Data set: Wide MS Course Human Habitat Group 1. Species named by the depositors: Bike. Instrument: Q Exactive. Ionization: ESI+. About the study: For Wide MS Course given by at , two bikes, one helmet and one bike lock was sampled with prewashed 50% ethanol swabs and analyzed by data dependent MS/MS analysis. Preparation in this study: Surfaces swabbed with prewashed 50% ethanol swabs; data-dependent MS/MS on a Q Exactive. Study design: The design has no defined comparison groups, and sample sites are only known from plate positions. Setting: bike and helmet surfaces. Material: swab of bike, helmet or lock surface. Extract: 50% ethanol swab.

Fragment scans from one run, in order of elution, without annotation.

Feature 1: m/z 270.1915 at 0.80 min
pico 175.0990 intens. 1.000
pico 87.0446 intens. 0.573
pico 247.0257 intens. 0.396
pico 231.0317 intens. 0.369
pico 229.0173 intens. 0.247
pico 239.0926 intens. 0.201
pico 249.0460 intens. 0.167
pico 167.0728 intens. 0.165
pico 227.0035 intens. 0.156
pico 201.0238 intens. 0.147
pico 84.9612 intens. 0.139
pico 99.0455 intens. 0.134
pico 200.0161 intens. 0.130
pico 201.0454 intens. 0.125
pico 213.0232 intens. 0.125
pico 176.1020 intens. 0.113
pico 90.9488 intens. 0.112
pico 248.9039 intens. 0.074

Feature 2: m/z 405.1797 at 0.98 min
pico 245.0695 intens. 1.000
pico 217.0747 intens. 0.518
pico 199.0640 intens. 0.327
pico 227.0590 intens. 0.143
pico 263.0800 intens. 0.136
pico 246.0729 intens. 0.106
pico 359.1742 intens. 0.091
pico 341.1636 intens. 0.074
pico 235.0851 intens. 0.060
pico 218.0781 intens. 0.055
pico 323.1530 intens. 0.041
pico 139.0390 intens. 0.027
pico 200.0677 intens. 0.026
pico 360.1774 intens. 0.024
pico 167.0703 intens. 0.023
pico 227.0902 intens. 0.022

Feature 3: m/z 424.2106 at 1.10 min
pico 216.0542 intens. 1.000
pico 311.1274 intens. 0.467
pico 234.0645 intens. 0.245
pico 198.0468 intens. 0.171
pico 312.1367 intens. 0.091
pico 217.0610 intens. 0.081
pico 84.9612 intens. 0.068
pico 329.1433 intens. 0.048
pico 188.0613 intens. 0.023
pico 234.0441 intens. 0.022

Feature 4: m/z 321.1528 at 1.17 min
pico 303.1413 intens. 1.000
pico 321.1523 intens. 0.591
pico 304.1498 intens. 0.155
pico 99.0451 intens. 0.042
pico 303.1096 intens. 0.040
pico 241.1460 intens. 0.034
pico 260.1223 intens. 0.028
pico 81.0711 intens. 0.026
pico 209.0798 intens. 0.025
pico 95.0505 intens. 0.023
pico 86.0614 intens. 0.023
pico 139.0769 intens. 0.022
pico 139.0405 intens. 0.021

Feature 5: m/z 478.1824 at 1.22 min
pico 159.0764 intens. 1.000
pico 176.1029 intens. 0.794
pico 303.0867 intens. 0.137
pico 113.0726 intens. 0.099
pico 160.0799 intens. 0.093
pico 151.0409 intens. 0.063
pico 115.0881 intens. 0.052
pico 177.1089 intens. 0.052
pico 114.0563 intens. 0.023
pico 304.0930 intens. 0.023

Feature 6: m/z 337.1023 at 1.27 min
pico 184.1723 intens. 1.000
pico 181.0860 intens. 0.824
pico 200.1882 intens. 0.206
pico 191.2043 intens. 0.205
pico 265.7336 intens. 0.201
pico 85.0297 intens. 0.199
pico 181.9769 intens. 0.194
pico 106.8766 intens. 0.191

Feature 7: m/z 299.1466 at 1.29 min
pico 299.1462 intens. 1.000
pico 87.0446 intens. 0.158
pico 281.1410 intens. 0.107
pico 198.1487 intens. 0.085
pico 89.0611 intens. 0.065
pico 219.1258 intens. 0.046
pico 99.0455 intens. 0.044
pico 133.0871 intens. 0.035
pico 95.0500 intens. 0.027
pico 123.0815 intens. 0.021
pico 251.1284 intens. 0.021
pico 281.1075 intens. 0.019
pico 229.1577 intens. 0.018
pico 131.0714 intens. 0.017
pico 167.0721 intens. 0.017
pico 83.0504 intens. 0.016
pico 114.0922 intens. 0.016
pico 153.0925 intens. 0.015

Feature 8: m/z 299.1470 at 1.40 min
pico 299.1460 intens. 1.000
pico 87.0454 intens. 0.109
pico 281.1413 intens. 0.108
pico 116.0722 intens. 0.061
pico 100.0773 intens. 0.061
pico 109.0663 intens. 0.056
pico 99.0455 intens. 0.053
pico 239.1524 intens. 0.051
pico 95.0507 intens. 0.047
pico 133.0869 intens. 0.041
pico 198.1513 intens. 0.040
pico 251.1288 intens. 0.036
pico 181.0869 intens. 0.031
pico 88.0406 intens. 0.023
pico 123.0816 intens. 0.021
pico 89.0611 intens. 0.020
pico 139.0402 intens. 0.019
pico 229.1578 intens. 0.019

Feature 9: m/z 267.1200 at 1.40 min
pico 245.0107 intens. 1.000
pico 99.0447 intens. 0.309
pico 205.0853 intens. 0.250
pico 209.0818 intens. 0.228
pico 199.0307 intens. 0.228
pico 101.0613 intens. 0.199
pico 209.0152 intens. 0.195
pico 81.0713 intens. 0.190
pico 227.0262 intens. 0.186
pico 249.1152 intens. 0.175
pico 109.0667 intens. 0.172
pico 123.0820 intens. 0.168
pico 123.0458 intens. 0.167
pico 263.0254 intens. 0.165
pico 125.0608 intens. 0.133
pico 191.1075 intens. 0.110
pico 251.1275 intens. 0.095
pico 167.0718 intens. 0.091

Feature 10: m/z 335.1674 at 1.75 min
pico 303.1412 intens. 1.000
pico 335.1674 intens. 0.424
pico 304.1446 intens. 0.165
pico 305.1458 intens. 0.021

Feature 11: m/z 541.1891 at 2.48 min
pico 181.0495 intens. 1.000
pico 219.1015 intens. 0.200
pico 182.0529 intens. 0.109
pico 289.1067 intens. 0.063
pico 220.1049 intens. 0.058
pico 199.0598 intens. 0.040
pico 209.0805 intens. 0.039
pico 181.0883 intens. 0.035
pico 307.1179 intens. 0.034
pico 223.0963 intens. 0.034
pico 151.0753 intens. 0.032
pico 189.0910 intens. 0.031
pico 155.0703 intens. 0.031
pico 331.1534 intens. 0.026
pico 85.0290 intens. 0.026
pico 261.1124 intens. 0.025
pico 283.0860 intens. 0.024
pico 325.0916 intens. 0.024

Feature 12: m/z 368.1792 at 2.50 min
pico 236.1392 intens. 1.000
pico 218.1286 intens. 0.432
pico 237.1423 intens. 0.157
pico 148.0505 intens. 0.063
pico 219.1319 intens. 0.061
pico 351.2148 intens. 0.044
pico 171.1017 intens. 0.043
pico 181.0493 intens. 0.032
pico 349.1988 intens. 0.025
pico 99.0445 intens. 0.025
pico 89.0602 intens. 0.024
pico 368.1746 intens. 0.024
pico 123.0807 intens. 0.020

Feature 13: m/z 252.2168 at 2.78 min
pico 235.1326 intens. 1.000
pico 217.1221 intens. 0.914
pico 98.9846 intens. 0.869
pico 109.0652 intens. 0.807
pico 175.1118 intens. 0.754
pico 99.0445 intens. 0.712
pico 107.0859 intens. 0.704
pico 123.0806 intens. 0.702
pico 111.0807 intens. 0.647
pico 95.0859 intens. 0.640
pico 109.1015 intens. 0.601
pico 81.0705 intens. 0.599
pico 189.1275 intens. 0.571
pico 93.0702 intens. 0.561
pico 147.1166 intens. 0.542
pico 95.0496 intens. 0.541
pico 85.0653 intens. 0.541
pico 133.1012 intens. 0.534

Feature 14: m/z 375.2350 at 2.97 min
pico 375.2351 intens. 1.000
pico 99.0445 intens. 0.017
pico 123.0807 intens. 0.013
pico 125.0978 intens. 0.013
pico 109.0651 intens. 0.013
pico 107.0861 intens. 0.011
pico 95.0496 intens. 0.010
pico 109.1016 intens. 0.010
pico 163.0749 intens. 0.010
pico 135.0804 intens. 0.010
pico 93.0713 intens. 0.009
pico 89.0602 intens. 0.009
pico 149.0959 intens. 0.009
pico 127.0755 intens. 0.009
pico 153.0906 intens. 0.009
pico 95.0860 intens. 0.009
pico 111.0820 intens. 0.009
pico 151.0391 intens. 0.008

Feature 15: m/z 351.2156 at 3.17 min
pico 351.2204 intens. 1.000
pico 99.0444 intens. 0.130
pico 109.0650 intens. 0.112
pico 125.0977 intens. 0.100
pico 333.2104 intens. 0.093
pico 107.0859 intens. 0.091
pico 123.0806 intens. 0.089
pico 149.0960 intens. 0.079
pico 153.0909 intens. 0.078
pico 93.0703 intens. 0.067
pico 95.0870 intens. 0.065
pico 111.0807 intens. 0.063
pico 135.0822 intens. 0.061
pico 293.1719 intens. 0.060
pico 133.1011 intens. 0.060
pico 145.1243 intens. 0.059
pico 101.0612 intens. 0.059
pico 165.0909 intens. 0.059

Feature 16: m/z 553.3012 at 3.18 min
pico 553.3011 intens. 1.000
pico 553.2183 intens. 0.036

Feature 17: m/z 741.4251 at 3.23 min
pico 741.4236 intens. 1.000
pico 181.0494 intens. 0.257
pico 167.0705 intens. 0.094
pico 699.3771 intens. 0.058
pico 81.0349 intens. 0.039
pico 385.1647 intens. 0.032
pico 383.1491 intens. 0.031
pico 231.1053 intens. 0.030
pico 700.3945 intens. 0.024
pico 79.0557 intens. 0.023
pico 184.0760 intens. 0.023
pico 91.0556 intens. 0.020
pico 87.0453 intens. 0.020
pico 95.0506 intens. 0.020
pico 137.0615 intens. 0.019
pico 131.0870 intens. 0.019
pico 93.0713 intens. 0.017
pico 107.0504 intens. 0.017

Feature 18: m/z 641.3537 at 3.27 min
pico 641.3536 intens. 1.000
pico 184.0732 intens. 0.012
pico 181.0493 intens. 0.008
pico 107.0495 intens. 0.005

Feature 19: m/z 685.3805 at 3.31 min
pico 685.3798 intens. 1.000
pico 181.0522 intens. 0.005

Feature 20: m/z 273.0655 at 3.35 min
pico 139.0155 intens. 1.000
pico 197.0573 intens. 0.321
pico 98.9846 intens. 0.289
pico 273.0652 intens. 0.044
pico 140.0188 intens. 0.033
pico 215.1430 intens. 0.029
pico 135.1169 intens. 0.027
pico 198.0606 intens. 0.024
pico 217.1424 intens. 0.020

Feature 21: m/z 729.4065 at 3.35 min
pico 729.4058 intens. 1.000
pico 181.0495 intens. 0.008
pico 137.0615 intens. 0.008
pico 79.0549 intens. 0.008
pico 207.0655 intens. 0.007
pico 151.0409 intens. 0.007
pico 95.0495 intens. 0.006
pico 91.0558 intens. 0.005
pico 179.0699 intens. 0.005

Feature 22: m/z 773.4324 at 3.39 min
pico 773.4320 intens. 1.000
pico 81.0341 intens. 0.018
pico 79.0549 intens. 0.012
pico 167.0705 intens. 0.010
pico 95.0497 intens. 0.010
pico 83.0496 intens. 0.009
pico 81.0705 intens. 0.009
pico 131.0869 intens. 0.008
pico 91.0558 intens. 0.007
pico 105.0713 intens. 0.007
pico 181.0517 intens. 0.007
pico 137.0614 intens. 0.007
pico 107.0507 intens. 0.006
pico 133.1031 intens. 0.006
pico 107.0870 intens. 0.006
pico 117.0712 intens. 0.005
pico 95.0869 intens. 0.005
pico 149.0984 intens. 0.005

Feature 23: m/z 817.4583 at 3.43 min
pico 817.4580 intens. 1.000
pico 81.0349 intens. 0.033
pico 79.0556 intens. 0.021
pico 83.0505 intens. 0.020
pico 131.0873 intens. 0.017
pico 95.0496 intens. 0.016
pico 105.0713 intens. 0.013
pico 181.0523 intens. 0.012
pico 91.0557 intens. 0.012
pico 167.0726 intens. 0.012
pico 151.0775 intens. 0.010
pico 129.0711 intens. 0.010
pico 133.1027 intens. 0.010
pico 137.0608 intens. 0.010
pico 95.0866 intens. 0.008
pico 109.0658 intens. 0.007
pico 117.0713 intens. 0.006
pico 89.0607 intens. 0.006

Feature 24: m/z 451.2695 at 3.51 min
pico 451.2686 intens. 1.000
pico 393.2239 intens. 0.062
pico 137.0596 intens. 0.061
pico 433.2597 intens. 0.059
pico 125.0962 intens. 0.057
pico 335.1834 intens. 0.054
pico 99.0444 intens. 0.053
pico 173.0831 intens. 0.045
pico 89.0601 intens. 0.040
pico 109.0651 intens. 0.040
pico 107.0858 intens. 0.040
pico 251.1257 intens. 0.039
pico 123.0806 intens. 0.037
pico 149.0959 intens. 0.037
pico 155.0723 intens. 0.036
pico 95.0506 intens. 0.034
pico 183.1013 intens. 0.033
pico 227.1311 intens. 0.032

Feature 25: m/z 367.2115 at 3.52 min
pico 367.2091 intens. 1.000
pico 99.0445 intens. 0.175
pico 109.0652 intens. 0.095
pico 107.0858 intens. 0.083
pico 165.0910 intens. 0.080
pico 95.0860 intens. 0.079
pico 89.0602 intens. 0.076
pico 123.0806 intens. 0.071
pico 93.0714 intens. 0.071
pico 111.0807 intens. 0.068
pico 95.0496 intens. 0.065
pico 97.0652 intens. 0.064
pico 149.0964 intens. 0.063
pico 349.1997 intens. 0.063
pico 135.0805 intens. 0.062
pico 125.0963 intens. 0.058
pico 121.1014 intens. 0.055
pico 81.0712 intens. 0.055

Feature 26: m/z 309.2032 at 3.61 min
pico 99.0444 intens. 1.000
pico 123.0806 intens. 0.814
pico 291.2001 intens. 0.753
pico 137.0597 intens. 0.753
pico 98.9846 intens. 0.683
pico 95.0860 intens. 0.637
pico 125.0962 intens. 0.628
pico 162.0673 intens. 0.618
pico 107.0858 intens. 0.615
pico 163.1117 intens. 0.597
pico 107.0495 intens. 0.582
pico 93.0703 intens. 0.576
pico 109.0651 intens. 0.568
pico 133.0649 intens. 0.534
pico 105.0703 intens. 0.509
pico 109.1015 intens. 0.487
pico 121.1014 intens. 0.485
pico 85.0654 intens. 0.476

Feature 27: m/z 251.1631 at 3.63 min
pico 251.1625 intens. 1.000
pico 169.1223 intens. 0.344
pico 133.1012 intens. 0.288
pico 93.0704 intens. 0.275
pico 151.1117 intens. 0.225
pico 123.0806 intens. 0.215
pico 233.1534 intens. 0.188
pico 85.0654 intens. 0.171
pico 175.1117 intens. 0.164
pico 111.0807 intens. 0.153
pico 125.0962 intens. 0.141
pico 109.0651 intens. 0.131
pico 107.0859 intens. 0.120
pico 105.0702 intens. 0.104
pico 95.0860 intens. 0.096
pico 99.0445 intens. 0.095
pico 135.0805 intens. 0.095
pico 215.1432 intens. 0.094

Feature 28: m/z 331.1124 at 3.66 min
pico 139.0155 intens. 1.000
pico 331.1169 intens. 0.286
pico 98.9846 intens. 0.246
pico 167.0703 intens. 0.175
pico 137.0598 intens. 0.160
pico 197.0575 intens. 0.057
pico 149.0596 intens. 0.049
pico 288.0991 intens. 0.048
pico 215.0233 intens. 0.047
pico 255.0991 intens. 0.044
pico 211.0755 intens. 0.041
pico 99.0809 intens. 0.032
pico 140.0187 intens. 0.030
pico 81.0705 intens. 0.029
pico 109.1014 intens. 0.028
pico 183.0806 intens. 0.026
pico 271.0960 intens. 0.024
pico 95.0860 intens. 0.024

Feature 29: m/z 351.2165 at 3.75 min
pico 351.2141 intens. 1.000
pico 157.1224 intens. 0.599
pico 101.0601 intens. 0.406
pico 99.0809 intens. 0.329
pico 99.0445 intens. 0.327
pico 125.0978 intens. 0.324
pico 115.0756 intens. 0.280
pico 333.2054 intens. 0.271
pico 209.1171 intens. 0.263
pico 143.1067 intens. 0.245
pico 81.0705 intens. 0.228
pico 335.2439 intens. 0.210
pico 149.0961 intens. 0.197
pico 93.0714 intens. 0.193
pico 123.0806 intens. 0.189
pico 107.0859 intens. 0.187
pico 85.0654 intens. 0.173
pico 95.0860 intens. 0.171

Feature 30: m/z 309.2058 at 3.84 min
pico 99.0445 intens. 1.000
pico 291.2000 intens. 0.899
pico 309.2095 intens. 0.886
pico 125.0963 intens. 0.790
pico 123.0807 intens. 0.768
pico 99.0809 intens. 0.732
pico 107.0859 intens. 0.726
pico 109.1015 intens. 0.606
pico 127.1119 intens. 0.604
pico 149.0961 intens. 0.599
pico 93.0704 intens. 0.596
pico 95.0860 intens. 0.582
pico 151.1117 intens. 0.568
pico 121.1014 intens. 0.526
pico 119.0858 intens. 0.515
pico 135.0822 intens. 0.498
pico 133.1012 intens. 0.490
pico 155.1066 intens. 0.484
